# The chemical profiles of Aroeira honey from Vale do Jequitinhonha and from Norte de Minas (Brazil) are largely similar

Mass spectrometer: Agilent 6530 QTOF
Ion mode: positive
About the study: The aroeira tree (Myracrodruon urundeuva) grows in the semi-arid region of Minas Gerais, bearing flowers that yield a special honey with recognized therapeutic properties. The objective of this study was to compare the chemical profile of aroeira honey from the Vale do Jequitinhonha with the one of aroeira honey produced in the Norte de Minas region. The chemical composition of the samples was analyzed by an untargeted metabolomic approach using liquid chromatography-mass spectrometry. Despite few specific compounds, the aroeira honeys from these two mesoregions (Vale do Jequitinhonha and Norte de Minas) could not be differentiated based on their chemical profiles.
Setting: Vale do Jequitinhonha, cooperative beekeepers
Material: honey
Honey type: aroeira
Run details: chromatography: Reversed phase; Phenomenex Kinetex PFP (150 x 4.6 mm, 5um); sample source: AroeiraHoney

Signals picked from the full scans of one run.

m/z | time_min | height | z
221.093 | 3.37 | 1.2e3 | -
313.113 | 3.37 | 1.1e3 | -
305.084 | 3.37 | 1.1e3 | -
350.139 | 3.37 | 1.1e3 | -
331.100 | 3.38 | 3.4e3 | -
290.161 | 3.38 | 2.3e3 | -
398.200 | 3.38 | 2.2e3 | -
107.050 | 3.38 | 2.1e3 | -
398.156 | 3.38 | 2.1e3 | -
201.007 | 3.38 | 2.0e3 | -
174.970 | 3.38 | 1.8e3 | -
378.175 | 3.38 | 1.7e3 | -
159.068 | 3.38 | 1.6e3 | -
318.151 | 3.38 | 1.4e3 | -
315.155 | 3.38 | 1.4e3 | -
322.146 | 3.38 | 1.2e3 | -
200.127 | 3.38 | 1.2e3 | -
168.065 | 3.38 | 1.1e3 | -
421.129 | 3.38 | 1.1e3 | -
158.154 | 3.39 | 2.4e3 | -
231.085 | 3.39 | 2.0e3 | -
162.074 | 3.39 | 1.1e3 | -
198.968 | 3.40 | 1.2e3 | -
104.008 | 3.40 | 1.1e3 | -
152.071 | 3.42 | 1.8e3 | -
102.128 | 3.42 | 1.2e3 | -
120.954 | 3.42 | 2.1e3 | -
414.270 | 3.43 | 2.4e3 | -
161.061 | 3.44 | 1.5e3 | -
116.071 | 3.46 | 5.3e3 | -
144.982 | 3.46 | 1.5e3 | -
234.989 | 3.46 | 1.3e3 | -
441.298 | 3.46 | 1.3e3 | -
182.999 | 3.46 | 1.2e3 | -
134.060 | 3.47 | 3.0e3 | -
146.083 | 3.47 | 1.4e3 | -
112.994 | 3.48 | 1.2e3 | -
254.994 | 3.49 | 1.8e3 | -
140.956 | 3.49 | 1.6e3 | -
122.097 | 3.50 | 2.2e3 | -
109.944 | 3.50 | 2.0e3 | -
255.270 | 3.50 | 1.2e3 | -
302.146 | 3.51 | 5.2e3 | 1
150.027 | 3.51 | 4.8e3 | 1
279.159 | 3.51 | 2.0e3 | -
120.956 | 3.51 | 1.5e3 | -
315.158 | 3.51 | 1.3e3 | -
245.072 | 3.51 | 1.1e3 | -
113.964 | 3.52 | 2.0e3 | -
297.241 | 3.52 | 1.7e3 | -
167.034 | 3.52 | 1.4e3 | -
137.965 | 3.53 | 1.2e3 | -
329.173 | 3.53 | 1.9e3 | -
249.047 | 3.53 | 1.1e3 | -
179.070 | 3.56 | 1.3e3 | -
216.978 | 3.56 | 1.1e3 | -
276.093 | 3.57 | 1.1e3 | -
392.285 | 3.58 | 1.1e3 | -
140.960 | 3.58 | 1.8e3 | -
161.060 | 3.58 | 1.5e3 | -
152.981 | 3.59 | 1.4e3 | -
140.987 | 3.63 | 1.4e3 | -
134.061 | 3.65 | 2.3e3 | -
161.062 | 3.69 | 1.3e3 | -
238.070 | 3.69 | 1.2e3 | -
219.018 | 3.69 | 1.1e3 | -
130.050 | 3.70 | 2.4e3 | -
137.047 | 3.71 | 2.8e3 | -
140.954 | 3.71 | 1.6e3 | -
329.084 | 3.72 | 1.7e3 | -
149.062 | 3.72 | 1.2e3 | -
216.122 | 3.73 | 1.1e3 | -
116.976 | 3.74 | 4.8e3 | -
276.145 | 3.74 | 1.7e3 | -
116.931 | 3.75 | 1.8e3 | -
290.123 | 3.77 | 1.1e3 | -
441.298 | 3.77 | 1.1e3 | -
126.951 | 3.78 | 1.6e3 | -
353.304 | 3.78 | 1.3e3 | -
204.057 | 3.78 | 1.2e3 | -
112.956 | 3.80 | 1.7e3 | -
104.108 | 3.80 | 1.3e3 | -
174.990 | 3.80 | 1.2e3 | -
116.071 | 3.83 | 2.7e3 | -
122.967 | 3.84 | 2.7e3 | -
109.946 | 3.84 | 1.8e3 | -
340.129 | 3.85 | 1.6e3 | -
109.102 | 3.85 | 1.4e3 | -
122.097 | 3.85 | 3.8e3 | -
391.285 | 3.85 | 2.9e3 | 1
152.070 | 3.85 | 1.3e3 | -
138.055 | 3.85 | 1.2e3 | -
105.034 | 3.85 | 1.1e3 | -
174.971 | 3.85 | 1.1e3 | -
149.064 | 3.86 | 1.8e3 | -
245.078 | 3.86 | 1.2e3 | -
127.073 | 3.86 | 1.2e3 | -
302.145 | 3.87 | 4.9e3 | 1
315.156 | 3.88 | 1.3e3 | -
198.935 | 3.88 | 1.1e3 | -
121.029 | 3.89 | 2.3e3 | -
140.957 | 3.89 | 1.7e3 | -
329.173 | 3.90 | 1.3e3 | -
113.034 | 3.90 | 2.9e3 | -
145.048 | 3.90 | 1.1e3 | -
275.111 | 3.91 | 2.8e3 | -
130.051 | 3.93 | 2.7e3 | -
250.087 | 3.96 | 1.1e3 | -
137.047 | 3.97 | 3.6e3 | -
441.802 | 3.97 | 1.2e3 | -
138.964 | 3.99 | 2.6e3 | -
145.048 | 3.99 | 1.3e3 | -
110.010 | 3.99 | 1.2e3 | -
111.045 | 4.00 | 1.3e3 | -
246.087 | 4.01 | 1.1e3 | -
316.994 | 4.01 | 1.3e3 | -
219.049 | 4.02 | 1.1e3 | -
303.066 | 4.03 | 1.2e3 | -
167.035 | 4.05 | 1.3e3 | -
161.060 | 4.06 | 1.8e3 | -
244.944 | 4.06 | 1.8e3 | -
152.984 | 4.06 | 1.2e3 | -
114.947 | 4.06 | 1.1e3 | -
141.958 | 4.07 | 1.4e3 | -
338.183 | 4.08 | 1.1e3 | -
144.102 | 4.09 | 1.2e3 | -
290.122 | 4.09 | 1.2e3 | -
216.123 | 4.10 | 1.4e3 | -
273.184 | 4.10 | 1.1e3 | -
134.894 | 4.11 | 1.6e3 | -
441.298 | 4.12 | 1.3e3 | -
157.010 | 4.12 | 1.2e3 | -
152.982 | 4.12 | 1.4e3 | -
113.035 | 4.14 | 3.3e3 | -
121.030 | 4.14 | 2.4e3 | -
149.059 | 4.14 | 1.5e3 | -
127.072 | 4.14 | 1.1e3 | -
282.134 | 4.15 | 1.6e3 | -
159.067 | 4.15 | 1.2e3 | -
204.056 | 4.15 | 1.2e3 | -
219.048 | 4.15 | 1.1e3 | -
140.985 | 4.15 | 1.1e3 | -
170.999 | 4.16 | 1.2e3 | -
167.032 | 4.16 | 1.1e3 | -
265.024 | 4.17 | 2.0e3 | -
419.318 | 4.17 | 1.2e3 | -
279.160 | 4.18 | 1.8e3 | -
104.009 | 4.18 | 1.2e3 | -
308.114 | 4.19 | 1.6e3 | -
320.113 | 4.20 | 1.4e3 | -
275.111 | 4.22 | 2.2e3 | -
140.958 | 4.23 | 2.1e3 | -
112.954 | 4.23 | 1.4e3 | -
113.964 | 4.24 | 2.2e3 | -
126.967 | 4.24 | 1.1e3 | -
127.074 | 4.25 | 1.2e3 | -
156.981 | 4.26 | 2.4e3 | -
137.064 | 4.26 | 1.9e3 | -
122.099 | 4.26 | 1.2e3 | -
126.948 | 4.27 | 1.4e3 | -
137.965 | 4.28 | 1.4e3 | -
174.993 | 4.28 | 1.1e3 | -
315.156 | 4.29 | 1.1e3 | -
254.993 | 4.31 | 1.4e3 | -
269.107 | 4.34 | 1.8e3 | -
109.102 | 4.34 | 1.1e3 | -
121.029 | 4.35 | 2.2e3 | -
109.944 | 4.35 | 1.5e3 | -
329.171 | 4.35 | 1.4e3 | 1
315.156 | 4.35 | 1.1e3 | -
303.146 | 4.36 | 1.1e3 | -
419.315 | 4.37 | 1.3e3 | -
365.108 | 4.38 | 1.6e3 | -
297.238 | 4.38 | 1.3e3 | -
100.957 | 4.39 | 1.8e3 | -
265.023 | 4.39 | 1.6e3 | -
244.943 | 4.39 | 1.5e3 | -
138.964 | 4.40 | 2.8e3 | -
308.115 | 4.40 | 1.6e3 | -
234.149 | 4.41 | 1.2e3 | -
159.068 | 4.43 | 1.2e3 | -
277.150 | 4.43 | 1.1e3 | -
258.134 | 4.44 | 1.4e3 | -
273.095 | 4.44 | 1.3e3 | -
175.919 | 4.45 | 1.5e3 | -
161.060 | 4.46 | 1.4e3 | -
353.303 | 4.49 | 1.1e3 | -
106.066 | 4.50 | 4.7e3 | 1
122.096 | 4.50 | 2.1e3 | -
109.944 | 4.50 | 1.7e3 | -
142.906 | 4.50 | 1.3e3 | -
392.290 | 4.50 | 1.3e3 | -
198.933 | 4.50 | 1.2e3 | -
132.102 | 4.50 | 2.3e3 | -
149.059 | 4.50 | 1.8e3 | -
308.111 | 4.50 | 1.3e3 | -
124.042 | 4.51 | 1.1e3 | -
118.919 | 4.52 | 4.1e3 | -
114.949 | 4.52 | 1.1e3 | -
152.981 | 4.55 | 1.4e3 | -
